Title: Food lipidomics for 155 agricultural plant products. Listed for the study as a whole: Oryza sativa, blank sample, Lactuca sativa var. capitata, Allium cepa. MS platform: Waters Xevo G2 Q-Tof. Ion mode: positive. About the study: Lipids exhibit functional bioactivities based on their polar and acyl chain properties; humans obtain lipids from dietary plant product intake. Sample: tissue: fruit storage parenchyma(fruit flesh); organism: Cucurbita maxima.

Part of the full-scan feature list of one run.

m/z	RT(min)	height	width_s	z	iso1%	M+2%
536.425	8.88	5.8e2	7	-	-	-
915.827	8.89	5.2e2	10	-	-	-
1031.815	8.89	3.5e2	4	-	-	-
713.494	8.89	3.3e2	6	-	-	-
898.741	8.89	2.5e2	10	-	-	-
992.882	8.90	5.0e2	2	1	42	-
946.853	8.90	4.1e2	5	-	-	-
1016.818	8.90	3.9e2	3	-	-	-
914.797	8.90	3.4e2	5	-	-	-
977.775	8.90	2.7e2	4	-	-	-
864.800	8.90	2.5e2	3	-	-	-
944.831	8.91	7.3e2	7	-	-	-
710.474	8.91	6.4e2	20	-	-	-
839.786	8.91	6.3e2	7	-	-	-
783.504	8.91	4.8e2	7	1	32	-
714.495	8.91	4.1e2	5	-	-	-
943.848	8.93	9.8e2	9	-	-	-
781.506	8.93	4.9e2	8	-	-	-
279.234	8.93	4.1e2	8	-	-	-
907.752	8.93	3.5e2	4	1	84	-
139.121	8.93	2.4e2	7	-	-	-
719.644	8.94	7.4e2	9	1	23	-
1080.882	8.94	5.3e2	7	-	-	-
945.847	8.94	4.7e2	5	-	-	-
932.842	8.94	2.8e2	10	-	-	-
1043.807	8.96	5.6e2	6	1	50	-
279.227	8.96	5.1e2	9	-	-	-
546.489	8.96	3.6e2	7	-	-	-
840.802	8.96	2.4e2	6	-	-	-
905.831	8.98	6.9e2	9	-	-	-
690.494	8.98	6.5e2	9	-	-	-
994.803	8.98	3.2e2	8	-	-	-
207.164	8.98	2.9e2	7	-	-	-
1368.221	8.98	2.7e2	6	-	-	-
775.602	8.99	1.0e3	8	1	54	-
188.959	8.99	5.0e2	5	-	-	-
954.852	8.99	4.4e2	6	-	-	-
838.786	9.00	9.0e2	3	-	-	-
793.608	9.00	5.9e2	6	-	-	-
693.455	9.00	5.3e2	10	-	-	-
1019.817	9.00	4.2e2	8	-	-	-
911.737	9.00	2.5e2	3	-	-	-
279.151	9.00	2.4e2	7	-	-	-
864.799	9.01	6.7e2	8	-	-	-
1050.850	9.01	3.5e2	9	-	-	-
941.830	9.02	4.8e2	6	-	-	-
169.133	9.02	3.4e2	7	-	-	-
711.456	9.02	3.3e2	3	-	-	-
547.392	9.02	2.8e2	6	-	-	-
689.491	9.03	5.7e2	12	-	-	-
1061.856	9.03	4.5e2	12	-	-	-
411.399	9.03	4.0e2	4	-	-	-
190.959	9.03	2.7e2	2	-	-	-
1048.844	9.04	8.1e2	9	-	-	-
546.503	9.04	5.7e2	4	-	-	-
129.101	9.04	3.7e2	9	-	-	-
804.621	9.04	2.9e2	6	-	-	-
311.255	9.04	2.5e2	2	-	-	-
940.834	9.05	7.4e2	6	-	-	-
1078.893	9.05	5.3e2	6	1	79	94
790.752	9.05	5.2e2	5	-	-	-
794.610	9.05	3.6e2	3	-	-	-
944.845	9.07	5.4e2	5	-	-	-
803.622	9.07	4.9e2	8	-	-	-
1059.842	9.07	4.6e2	4	-	-	-
1019.793	9.07	4.4e2	3	-	-	-
775.570	9.07	3.0e2	7	-	-	-
929.820	9.08	6.1e2	3	-	-	-
1077.885	9.08	4.7e2	4	-	-	-
1077.901	9.09	6.7e2	6	-	-	-
692.621	9.09	6.2e2	5	-	-	-
167.034	9.09	3.9e2	7	-	-	-
671.454	9.09	3.5e2	7	-	-	-
338.345	9.09	2.9e2	12	-	-	-
1047.835	9.10	8.8e2	5	-	-	-
392.282	9.10	5.9e2	6	-	-	-
930.846	9.10	5.4e2	6	-	-	-
805.663	9.10	3.1e2	6	-	-	-
945.852	9.10	2.7e2	6	-	-	-
392.293	9.11	6.3e2	4	-	-	-
1061.912	9.11	3.7e2	3	-	-	-
207.158	9.11	3.3e2	6	-	-	-
969.870	9.11	3.2e2	9	1	78	-
777.612	9.11	2.6e2	4	-	-	-
766.662	9.12	2.8e2	4	-	-	-
931.855	9.13	3.4e2	6	-	-	-
1032.836	9.13	3.1e2	5	-	-	-
775.614	9.13	3.0e2	5	-	-	-
575.485	9.14	4.8e2	3	-	-	-
890.813	9.14	7.5e2	6	-	-	-
1050.869	9.14	7.2e2	2	-	-	-
710.480	9.14	5.6e2	6	-	-	-
1059.862	9.15	6.1e2	4	-	-	-
1036.836	9.15	5.8e2	2	-	-	-
783.498	9.15	3.6e2	2	-	-	-
171.151	9.15	2.9e2	7	-	-	-
169.137	9.16	5.3e2	2	-	-	-
775.625	9.16	3.6e2	2	-	-	-
167.031	9.16	3.4e2	2	-	-	-
338.337	9.16	3.0e2	4	-	-	-
